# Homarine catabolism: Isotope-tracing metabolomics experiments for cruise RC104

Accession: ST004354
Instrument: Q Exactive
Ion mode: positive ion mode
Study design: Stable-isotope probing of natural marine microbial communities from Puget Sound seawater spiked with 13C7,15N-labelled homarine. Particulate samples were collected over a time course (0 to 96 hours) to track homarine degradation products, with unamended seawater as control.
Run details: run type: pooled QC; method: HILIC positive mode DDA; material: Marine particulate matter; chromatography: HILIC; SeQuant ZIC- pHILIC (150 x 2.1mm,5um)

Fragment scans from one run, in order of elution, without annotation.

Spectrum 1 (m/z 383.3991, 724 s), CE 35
62.0036, 20%
72.9715, 17%
79.8977, 20%
145.9490, 22%
161.9426, 21%
193.1332, 35%
248.9469, 32%
249.0005, 21%
266.9570, 100%
289.9739, 25%
290.9240, 26%

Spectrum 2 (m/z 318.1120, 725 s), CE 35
219.0173, 11%
230.0332, 14%
248.0438, 46%
254.0329, 22%
261.9789, 6%
268.0491, 6%
270.0644, 19%
272.0434, 16%
272.0806, 14%
288.0752, 17%
290.0905, 67%
295.0961, 66%
313.1065, 100%
318.1118, 19%

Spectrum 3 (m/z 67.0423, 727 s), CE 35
59.9698, 60%
67.0422, 100%

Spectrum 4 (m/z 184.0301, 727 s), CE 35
60.9513, 5%
117.0511, 7%
118.0352, 7%
119.9878, 41%
135.0616, 6%
136.0456, 6%
136.9965, 14%
137.9980, 100%
143.0036, 10%
155.0069, 16%
156.0078, 45%
161.0140, 28%
161.0408, 12%
179.0239, 21%

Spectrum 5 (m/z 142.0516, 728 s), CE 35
50.0188, 9%
58.9542, 10%
61.9119, 9%
100.0123, 9%
118.9915, 16%
136.9966, 100%
137.0021, 51%

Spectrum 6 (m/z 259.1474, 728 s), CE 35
73.9944, 6%
151.0058, 8%
161.0965, 7%
204.1385, 7%
209.9672, 7%
212.9760, 100%
217.1582, 8%
219.7876, 24%
231.1744, 10%
235.9921, 72%
244.1047, 9%
250.2595, 7%

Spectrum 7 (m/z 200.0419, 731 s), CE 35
76.9286, 36%
135.9651, 16%
135.9997, 90%
150.9766, 50%
152.9740, 40%
153.9755, 21%
154.0101, 95%
159.0160, 53%
171.9766, 19%
176.9520, 15%
177.0182, 21%
177.0261, 100%
194.9874, 58%
200.0417, 14%

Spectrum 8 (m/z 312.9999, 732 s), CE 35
91.0548, 100%
134.9992, 34%
149.0235, 27%
153.0097, 32%
158.0148, 55%
176.0256, 66%
181.0313, 20%
196.9848, 11%
199.0418, 34%
246.0312, 12%
267.0257, 17%
271.9955, 16%
285.0352, 14%
308.0179, 19%

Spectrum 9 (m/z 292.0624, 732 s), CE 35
162.9939, 4%
189.0096, 2%
200.0256, 3%
202.0410, 7%
218.0360, 3%
218.1065, 3%
219.0209, 3%
228.0200, 14%
246.0308, 78%
264.0414, 100%
269.0137, 18%
269.0466, 38%
287.0572, 48%
292.0630, 4%

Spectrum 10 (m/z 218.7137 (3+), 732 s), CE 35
90.0554, 28%
92.1156, 21%
94.9902, 21%
95.0495, 58%
118.3559, 25%
125.7449, 20%
140.5359, 18%
141.0005, 100%
201.0866, 32%
236.9548, 21%
342.6428, 22%
397.3653, 21%
412.6526, 20%
562.8090, 22%

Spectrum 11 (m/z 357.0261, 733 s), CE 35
70.0418, 26%
72.9593, 22%
79.0514, 23%
118.0576, 22%
210.1039, 21%
246.0314, 51%
264.0269, 26%
264.0403, 100%
269.0463, 21%
286.8943, 61%
289.9951, 40%
291.9693, 22%
304.9043, 53%
334.9651, 23%

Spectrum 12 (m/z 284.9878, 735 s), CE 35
67.0679, 8%
70.0696, 9%
72.9973, 8%
132.9660, 12%
150.9764, 15%
197.0923, 15%
215.0805, 100%
225.1858, 10%
262.0084, 27%
280.0186, 13%

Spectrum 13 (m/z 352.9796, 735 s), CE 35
62.0008, 22%
64.9061, 19%
192.9896, 100%
211.0000, 66%
216.0051, 97%
234.0160, 61%
239.0211, 57%
259.9423, 20%
280.2100, 22%
289.0085, 19%
290.1357, 20%
307.0192, 55%
325.0309, 34%
339.0701, 23%

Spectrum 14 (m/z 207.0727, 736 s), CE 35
69.8914, 10%
94.9286, 10%
100.0246, 34%
118.0352, 22%
122.8607, 12%
143.0302, 100%
145.1390, 10%
151.8794, 10%
156.9134, 11%
161.0406, 40%
166.0458, 12%
179.7890, 12%
184.0435, 15%

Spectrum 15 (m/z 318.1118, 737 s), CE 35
219.0173, 9%
230.0329, 19%
248.0436, 49%
254.0328, 21%
268.0488, 10%
270.0639, 18%
272.0433, 19%
272.0796, 22%
288.0746, 16%
290.0903, 85%
295.0957, 80%
300.0737, 8%
313.1064, 100%
318.1118, 17%

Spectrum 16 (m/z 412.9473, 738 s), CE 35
208.9676, 100%
221.8748, 64%
270.9356, 82%
275.9948, 83%
376.9138, 82%
394.3334, 76%
409.9918, 71%

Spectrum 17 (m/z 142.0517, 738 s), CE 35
63.0199, 11%
64.9089, 13%
101.0256, 18%
118.9676, 16%
118.9916, 16%
119.0360, 10%
136.9966, 100%
137.0020, 52%

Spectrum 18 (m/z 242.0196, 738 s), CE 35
70.0659, 43%
88.0763, 19%
151.9769, 11%
194.9874, 29%
195.9877, 98%
212.9977, 12%
213.9776, 8%
213.9983, 100%
218.9510, 33%
218.9648, 41%
219.0034, 47%
226.0933, 7%
237.0151, 47%
242.0198, 9%

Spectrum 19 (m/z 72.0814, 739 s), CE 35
55.0550, 15%
56.0502, 1%
57.0581, 5%
72.0814, 100%

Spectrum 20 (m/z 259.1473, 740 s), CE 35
63.0271, 29%
77.9831, 7%
87.9688, 8%
103.9590, 8%
104.1428, 9%
122.0853, 7%
151.0060, 48%
158.9151, 8%
212.9631, 15%
212.9760, 100%
221.0410, 16%
235.9919, 75%

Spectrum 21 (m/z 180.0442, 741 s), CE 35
116.9885, 4%
134.9989, 90%
153.0094, 100%
158.0149, 33%
176.0254, 52%

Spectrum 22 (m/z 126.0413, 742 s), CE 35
54.0131, 9%
54.0263, 10%
66.9124, 12%
101.0255, 67%
102.0224, 100%
103.0195, 14%
103.0257, 94%
119.0360, 38%
120.0145, 11%
120.0328, 76%
121.0151, 65%
121.0360, 59%
126.0416, 11%

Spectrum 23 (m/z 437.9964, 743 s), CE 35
66.0580, 34%
67.0463, 31%
69.8842, 33%
97.0606, 35%
189.0296, 30%
223.0673, 39%
274.9600, 100%
304.7636, 31%
396.9951, 44%
415.0062, 90%
415.0518, 93%
430.7081, 34%

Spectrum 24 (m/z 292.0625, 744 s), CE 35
66.9904, 2%
162.9939, 2%
200.0257, 3%
202.0411, 5%
228.0199, 12%
246.0308, 80%
264.0413, 100%
269.0139, 21%
269.0466, 37%
287.0572, 42%
292.0625, 8%

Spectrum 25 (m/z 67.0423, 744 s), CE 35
51.1306, 87%
55.5030, 100%
62.7900, 97%

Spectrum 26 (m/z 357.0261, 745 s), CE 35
72.8817, 32%
143.0812, 38%
160.0605, 52%
216.0436, 84%
216.0570, 100%
246.0311, 48%
247.0922, 52%
264.0408, 76%
282.9793, 65%
286.8934, 45%
289.9941, 50%
300.9899, 40%
304.9043, 100%
311.0016, 32%

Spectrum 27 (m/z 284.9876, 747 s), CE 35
55.8909, 25%
75.9264, 28%
150.9764, 42%
169.1040, 23%
173.9923, 55%
197.0918, 78%
212.9611, 30%
216.9046, 100%
216.9172, 48%
262.0082, 48%
270.0259, 22%
270.1212, 37%
270.2926, 30%
280.0190, 31%

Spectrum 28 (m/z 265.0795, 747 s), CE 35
58.0658, 3%
60.0815, 3%
81.0341, 6%
104.1073, 5%
182.9903, 3%
192.9892, 6%
201.0011, 4%
211.0000, 6%
215.9721, 4%
216.0050, 3%
238.9511, 3%
242.0638, 100%
260.0742, 24%
265.0800, 11%

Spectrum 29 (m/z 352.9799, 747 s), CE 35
90.8911, 16%
104.1073, 18%
180.0162, 14%
192.9898, 83%
210.9997, 100%
216.0055, 60%
234.0159, 63%
239.0209, 38%
295.0415, 15%
307.0211, 20%

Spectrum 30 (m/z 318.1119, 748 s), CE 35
214.1274, 19%
214.1405, 12%
219.0171, 14%
230.0332, 13%
248.0436, 50%
254.0332, 24%
270.0645, 21%
272.0436, 15%
272.0799, 21%
288.0747, 16%
290.0904, 78%
295.0958, 70%
313.1064, 100%
318.1119, 22%

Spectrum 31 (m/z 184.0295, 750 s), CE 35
60.0815, 20%
71.0737, 3%
86.0970, 100%
98.9847, 5%
104.1074, 3%
119.9878, 4%
125.0000, 71%
137.9976, 6%
156.0077, 3%
161.0139, 2%

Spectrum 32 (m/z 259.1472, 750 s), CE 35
63.0270, 11%
83.8777, 6%
83.8855, 7%
113.8731, 7%
133.1015, 8%
151.0061, 19%
209.9680, 13%
212.9616, 14%
212.9760, 100%
215.0795, 75%
217.1585, 9%
231.1747, 8%
235.9920, 93%

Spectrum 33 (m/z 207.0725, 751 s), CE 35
70.0327, 13%
73.0302, 17%
73.0466, 15%
73.0492, 10%
73.0810, 11%
97.9584, 11%
100.0248, 46%
120.0143, 15%
127.1695, 11%
138.1556, 13%
143.0301, 100%
161.0411, 41%
166.0463, 14%
198.9717, 14%

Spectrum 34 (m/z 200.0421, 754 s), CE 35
132.9660, 21%
134.9634, 15%
135.9999, 65%
150.9763, 35%
152.9740, 26%
153.9747, 19%
154.0106, 100%
159.0157, 77%
168.9870, 16%
173.0736, 16%
176.9812, 17%
177.0190, 18%
177.0263, 100%
194.9862, 78%

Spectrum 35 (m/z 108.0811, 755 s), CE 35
67.0551, 1%
67.0742, 1%
72.9599, 2%
73.0116, 2%
93.0041, 2%
108.0811, 100%

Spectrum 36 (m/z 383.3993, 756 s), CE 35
50.9304, 21%
56.0504, 22%
75.9719, 21%
75.9904, 23%
193.1333, 44%
248.9469, 27%
266.9575, 100%
267.9578, 56%
283.2450, 26%
289.9276, 30%
308.9335, 42%

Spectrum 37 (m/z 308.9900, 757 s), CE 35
61.9764, 12%
70.0228, 11%
73.0347, 10%
91.8654, 10%
192.9895, 91%
202.2478, 11%
211.0002, 100%
215.9720, 44%
216.0051, 84%
217.1585, 53%
234.0156, 56%
238.9877, 12%
239.0215, 37%
272.0192, 11%

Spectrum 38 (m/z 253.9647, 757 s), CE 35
60.0281, 5%
170.8973, 5%
171.1120, 4%
208.0127, 10%
212.9383, 100%
218.0102, 5%
230.9485, 98%
248.9468, 56%
253.9649, 16%

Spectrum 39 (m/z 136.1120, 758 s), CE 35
121.0888, 2%
136.1121, 100%

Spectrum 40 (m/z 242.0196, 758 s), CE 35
133.9669, 6%
194.9872, 19%
195.9878, 100%
210.9642, 12%
212.9983, 16%
213.9983, 83%
214.0298, 41%
214.0431, 30%
218.0032, 7%
218.9664, 28%
219.0036, 51%
226.1800, 7%
237.0147, 36%
242.0197, 7%

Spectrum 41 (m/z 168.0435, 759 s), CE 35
84.0119, 7%
102.0223, 86%
120.0327, 71%
121.9937, 5%
122.0119, 33%
125.0381, 8%
140.0042, 7%
140.0223, 18%
143.0482, 11%
145.0096, 14%
145.0277, 100%
163.0202, 13%
163.0382, 39%
168.0437, 16%

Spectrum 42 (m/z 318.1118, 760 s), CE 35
201.0068, 5%
219.0173, 11%
230.0330, 11%
248.0437, 38%
254.0333, 23%
268.0493, 8%
270.0644, 22%
272.0440, 13%
272.0804, 14%
288.0750, 16%
290.0905, 78%
295.0959, 66%
313.1065, 100%
318.1118, 17%

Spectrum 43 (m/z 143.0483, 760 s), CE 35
60.9512, 14%
60.9585, 13%
62.0165, 6%
85.0365, 6%
100.0245, 9%
100.1125, 21%
102.0223, 10%
118.0358, 7%
119.9879, 36%
120.0327, 12%
137.9982, 100%

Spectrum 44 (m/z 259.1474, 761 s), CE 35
103.9314, 7%
126.0512, 6%
127.9866, 8%
134.0674, 6%
209.9678, 9%
212.9611, 23%
212.9760, 100%
217.1586, 12%
217.9824, 7%
230.9702, 7%
235.9923, 72%

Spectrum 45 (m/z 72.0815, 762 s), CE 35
55.0550, 16%
56.0502, 1%
57.0581, 5%
72.0815, 100%

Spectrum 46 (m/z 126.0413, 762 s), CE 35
73.0098, 15%
84.9275, 13%
85.0152, 13%
90.9509, 11%
101.0253, 75%
102.0222, 93%
102.9379, 16%
102.9708, 11%
103.0194, 13%
103.0255, 95%
119.0359, 54%
120.0326, 100%
121.0153, 52%
121.0360, 74%

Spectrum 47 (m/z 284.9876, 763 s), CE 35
72.9633, 12%
72.9780, 12%
73.0030, 11%
91.8710, 11%
117.1556, 11%
127.0832, 12%
132.9659, 15%
150.9760, 13%
163.0370, 11%
166.2023, 13%
179.1610, 12%
215.0730, 28%
215.0855, 100%
272.2833, 14%

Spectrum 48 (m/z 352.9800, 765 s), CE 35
84.0077, 15%
110.9918, 15%
175.0848, 18%
192.9897, 100%
210.9999, 76%
216.0053, 87%
234.0160, 53%
239.0213, 36%
289.9622, 16%
326.8856, 26%
334.3483, 17%

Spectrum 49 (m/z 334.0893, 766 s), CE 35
68.0817, 5%
69.8844, 5%
128.8595, 5%
246.1393, 5%
275.3120, 5%
285.0524, 6%
286.0420, 10%
288.0573, 100%
303.2804, 5%
306.0682, 71%
310.9706, 7%
311.0721, 8%
328.9806, 8%
329.0836, 12%

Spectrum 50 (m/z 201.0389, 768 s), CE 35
98.9846, 19%
136.9589, 13%
136.9964, 16%
139.0155, 100%
154.9626, 6%
154.9692, 29%
155.0070, 22%
160.0122, 20%
172.9729, 9%
177.9781, 5%
178.0046, 7%
178.0228, 32%
195.9880, 15%
196.0130, 4%

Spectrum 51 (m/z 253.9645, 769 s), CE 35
67.9325, 5%
72.9073, 7%
72.9095, 6%
98.0345, 6%
146.9962, 7%
174.9851, 6%
208.0128, 9%
208.9670, 5%
212.9384, 100%
230.9488, 91%
248.9470, 60%
253.9650, 21%

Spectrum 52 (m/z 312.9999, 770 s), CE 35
91.0547, 100%
91.0729, 15%
134.9989, 35%
149.0236, 43%
153.0095, 32%
158.0149, 52%
176.0250, 70%
181.0307, 24%
199.0415, 47%
271.9309, 21%
286.9059, 31%
289.9402, 33%
304.9172, 28%
307.9378, 26%

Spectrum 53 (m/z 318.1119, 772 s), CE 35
215.8158, 18%
219.0172, 11%
230.0328, 15%
248.0437, 56%
254.0332, 27%
270.0643, 23%
271.9920, 8%
272.0434, 17%
272.0797, 17%
288.0742, 19%
290.0905, 84%
295.0957, 78%
313.1064, 100%
318.1120, 19%

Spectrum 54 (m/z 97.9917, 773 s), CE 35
56.9656, 100%

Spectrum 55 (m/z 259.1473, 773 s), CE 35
69.9395, 7%
72.9446, 7%
75.9851, 7%
84.0812, 10%
91.0982, 7%
118.8604, 8%
147.8763, 7%
193.2200, 7%
204.1584, 8%
212.9620, 16%
212.9764, 100%
217.1584, 12%
235.9924, 85%
243.1049, 8%

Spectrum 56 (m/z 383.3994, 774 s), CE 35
61.9255, 32%
80.9296, 35%
96.0728, 41%
105.0402, 37%
151.1967, 40%
226.9161, 39%
248.9474, 55%
266.9573, 100%
267.9577, 42%
307.9382, 42%

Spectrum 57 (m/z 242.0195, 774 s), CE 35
151.9769, 14%
174.9566, 8%
193.9906, 7%
194.9870, 27%
195.9617, 9%
195.9880, 100%
210.9650, 12%
212.9980, 18%
213.9985, 88%
218.9664, 45%
219.0039, 65%
220.2026, 16%
237.0143, 44%
242.0202, 12%

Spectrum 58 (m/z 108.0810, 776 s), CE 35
57.0620, 2%
68.0733, 2%
69.9113, 2%
104.9968, 2%
108.0811, 100%

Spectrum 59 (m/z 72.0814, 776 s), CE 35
55.0550, 16%
56.0502, 1%
57.0581, 5%
72.0815, 100%

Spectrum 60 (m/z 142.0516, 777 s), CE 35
58.0167, 9%
69.9116, 10%
71.1025, 12%
72.8966, 11%
96.0531, 11%
101.0254, 14%
109.9060, 12%
119.0360, 15%
136.9963, 100%
137.0016, 24%

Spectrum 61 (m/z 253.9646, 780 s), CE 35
124.9267, 4%
190.2150, 4%
208.0130, 5%
212.9381, 96%
213.0009, 5%
230.9487, 100%
248.9467, 58%
253.9652, 16%

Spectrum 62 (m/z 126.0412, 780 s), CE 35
76.0460, 12%
84.9277, 13%
85.0514, 18%
101.0254, 77%
102.0223, 100%
103.0193, 20%
103.0256, 93%
119.0360, 41%
120.0327, 73%
121.0151, 71%
121.0306, 11%
121.0358, 60%
124.0415, 12%
126.0414, 15%

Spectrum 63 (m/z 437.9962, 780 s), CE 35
61.9518, 12%
115.9155, 13%
215.0232, 100%
215.0358, 27%
251.9805, 22%
262.7656, 13%
270.9042, 12%
274.9595, 65%
274.9964, 12%
344.8850, 15%
372.9965, 13%
380.4641, 21%

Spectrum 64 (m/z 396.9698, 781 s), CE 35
59.0611, 45%
69.9508, 31%
69.9530, 38%
79.9105, 30%
149.0793, 42%
152.8743, 33%
192.9901, 100%
211.0001, 83%
216.0054, 68%
234.0161, 75%
239.0202, 42%
326.8850, 51%
357.6628, 35%
370.8986, 44%

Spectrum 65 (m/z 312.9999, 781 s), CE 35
91.0547, 91%
134.9991, 37%
149.0236, 34%
153.0096, 40%
158.0148, 77%
176.0255, 100%
181.0309, 26%
193.1340, 27%
199.0417, 50%
286.9062, 35%
289.9270, 36%
289.9408, 36%
289.9637, 33%
304.9165, 24%

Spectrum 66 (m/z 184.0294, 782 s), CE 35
60.0815, 21%
86.0970, 100%
117.0511, 6%
119.9878, 19%
124.9999, 75%
135.0616, 6%
136.0454, 5%
136.9965, 11%
137.9978, 51%
155.0068, 16%
156.0078, 40%
161.0135, 19%
161.0406, 8%
179.0238, 18%

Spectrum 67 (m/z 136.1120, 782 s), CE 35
121.0889, 2%
136.1121, 100%

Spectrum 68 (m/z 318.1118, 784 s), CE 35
219.0175, 9%
230.0328, 14%
248.0436, 44%
254.0329, 25%
268.0490, 7%
270.0642, 21%
272.0441, 12%
272.0798, 19%
286.0588, 7%
288.0745, 18%
290.0902, 71%
295.0958, 73%
313.1064, 100%
318.1113, 17%

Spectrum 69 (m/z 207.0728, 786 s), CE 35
51.0444, 7%
67.0241, 8%
72.9120, 10%
100.0248, 25%
118.0352, 11%
141.8727, 9%
143.0302, 100%
152.8816, 9%
161.0407, 23%
166.0465, 17%
198.9708, 14%

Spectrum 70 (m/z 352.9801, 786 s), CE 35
66.9711, 18%
66.9736, 18%
117.1082, 15%
192.9897, 100%
210.9998, 90%
216.0052, 94%
226.9240, 17%
231.0601, 14%
233.0669, 15%
234.0161, 85%
234.2749, 15%
239.0214, 46%
310.7060, 17%
326.8864, 32%

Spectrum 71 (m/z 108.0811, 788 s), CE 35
53.8812, 2%
64.2155, 2%
69.6911, 2%
108.0812, 100%

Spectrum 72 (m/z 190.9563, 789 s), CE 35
72.9474, 6%
108.9044, 9%
117.0743, 10%
148.1119, 14%
190.9563, 100%

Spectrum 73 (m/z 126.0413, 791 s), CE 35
55.0550, 12%
85.0514, 18%
101.0254, 65%
102.0223, 100%
102.9379, 13%
103.0194, 18%
103.0257, 68%
109.0051, 14%
112.0666, 11%
119.0361, 30%
120.0327, 73%
121.0151, 57%
121.0296, 12%
121.0361, 60%

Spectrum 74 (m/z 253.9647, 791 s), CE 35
75.9996, 4%
170.8863, 4%
212.9382, 86%
230.9485, 100%
248.9468, 61%
253.9652, 22%

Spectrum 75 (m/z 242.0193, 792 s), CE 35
150.9765, 7%
151.9775, 8%
172.1160, 8%
192.9539, 7%
194.9871, 17%
195.9617, 9%
195.9878, 100%
212.9980, 21%
213.9982, 91%
218.9664, 42%
219.0041, 37%
236.0139, 6%
237.0146, 37%
242.0198, 11%

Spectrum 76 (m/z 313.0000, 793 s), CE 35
91.0548, 92%
134.9989, 32%
149.0236, 35%
153.0094, 37%
158.0150, 61%
176.0254, 100%
181.0309, 29%
199.0416, 26%
218.9540, 24%
218.9666, 44%
271.9294, 31%
286.9062, 32%
304.9172, 29%
307.9380, 23%

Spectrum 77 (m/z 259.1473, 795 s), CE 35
60.9846, 6%
101.0892, 6%
119.0989, 6%
140.9656, 7%
192.1672, 6%
194.9505, 9%
209.9669, 13%
212.9606, 17%
212.9760, 100%
216.8383, 31%
217.1583, 12%
231.1734, 6%
235.9921, 86%

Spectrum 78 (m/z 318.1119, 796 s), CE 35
218.0361, 9%
220.0833, 10%
230.0328, 14%
248.0436, 52%
254.0330, 20%
268.0490, 9%
270.0643, 21%
272.0439, 17%
272.0794, 19%
288.0747, 13%
290.0904, 79%
295.0957, 70%
313.1064, 100%
318.1115, 13%

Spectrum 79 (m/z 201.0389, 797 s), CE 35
136.9591, 40%
136.9963, 56%
139.0153, 51%
154.9627, 21%
154.9695, 82%
155.0068, 59%
160.0121, 45%
172.9730, 19%
172.9804, 18%
177.9855, 23%
178.0141, 17%
178.0225, 100%
195.9878, 21%
196.0127, 19%

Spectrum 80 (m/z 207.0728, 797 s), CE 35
72.8926, 10%
100.0248, 39%
118.0355, 18%
143.0300, 100%
161.0408, 27%
161.0580, 10%
166.0458, 12%
179.0063, 11%

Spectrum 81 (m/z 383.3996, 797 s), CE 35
114.8706, 22%
126.0011, 24%
144.0015, 25%
193.1336, 40%
207.2310, 24%
226.9087, 27%
248.9469, 55%
266.9571, 100%
290.9236, 44%
331.6532, 25%

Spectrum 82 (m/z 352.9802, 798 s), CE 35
74.0749, 11%
152.1543, 14%
192.9896, 100%
203.1005, 11%
210.9998, 62%
216.0046, 71%
221.0590, 43%
234.0159, 36%
239.0216, 25%
326.8860, 23%
328.0340, 14%

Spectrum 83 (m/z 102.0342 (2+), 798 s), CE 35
56.9656, 47%
58.0658, 9%
59.0611, 5%
60.9584, 100%
67.5106, 12%
74.0606, 13%
74.0971, 19%
75.7905, 4%
76.5158, 10%
79.0185, 46%
88.0237, 31%
90.5264, 10%
97.0080, 5%
99.5315, 10%

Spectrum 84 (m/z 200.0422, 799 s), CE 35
102.0556, 20%
132.9660, 28%
134.9635, 14%
135.9946, 13%
135.9997, 67%
150.9766, 29%
152.9739, 33%
153.0094, 19%
154.0038, 15%
154.0103, 90%
159.0156, 55%
176.0253, 21%
177.0264, 100%
194.9860, 76%

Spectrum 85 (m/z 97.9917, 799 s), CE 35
56.9656, 100%

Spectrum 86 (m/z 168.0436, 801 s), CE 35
84.0119, 7%
100.0247, 3%
101.0254, 3%
102.0223, 77%
104.0015, 4%
120.0327, 60%
122.0119, 28%
125.0381, 7%
140.0223, 15%
143.0485, 7%
145.0277, 100%
163.0200, 15%
163.0382, 32%
168.0435, 14%

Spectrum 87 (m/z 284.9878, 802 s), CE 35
50.9278, 56%
90.9924, 53%
103.0056, 56%
150.9765, 84%
173.9931, 100%
197.9186, 56%
204.2259, 58%
256.9315, 60%
261.9789, 91%
281.0339, 65%

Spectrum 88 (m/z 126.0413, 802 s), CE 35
59.0613, 11%
86.8744, 11%
100.0249, 16%
101.0255, 72%
102.0223, 100%
102.9379, 11%
103.0195, 23%
103.0257, 76%
109.0054, 46%
119.0360, 47%
120.0143, 13%
120.0326, 96%
121.0152, 76%
121.0360, 67%

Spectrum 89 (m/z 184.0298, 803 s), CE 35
60.0816, 13%
86.0970, 91%
117.0512, 14%
118.0350, 9%
119.9879, 33%
125.0000, 69%
135.0615, 11%
136.9963, 16%
137.9977, 100%
155.0068, 23%
156.0077, 63%
161.0136, 31%
161.0406, 19%
179.0238, 35%

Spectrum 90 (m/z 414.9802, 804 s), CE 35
55.0310, 31%
59.0239, 27%
104.0280, 28%
119.0858, 84%
160.0921, 27%
251.9805, 100%
274.9970, 52%
345.3896, 31%

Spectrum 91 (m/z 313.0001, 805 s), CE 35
91.0548, 98%
134.9991, 37%
149.0235, 39%
153.0093, 34%
158.0150, 61%
176.0253, 100%
181.0309, 31%
199.0413, 42%
218.8825, 37%
286.9059, 45%
289.9398, 47%
295.1639, 17%
304.9168, 30%
307.9383, 24%
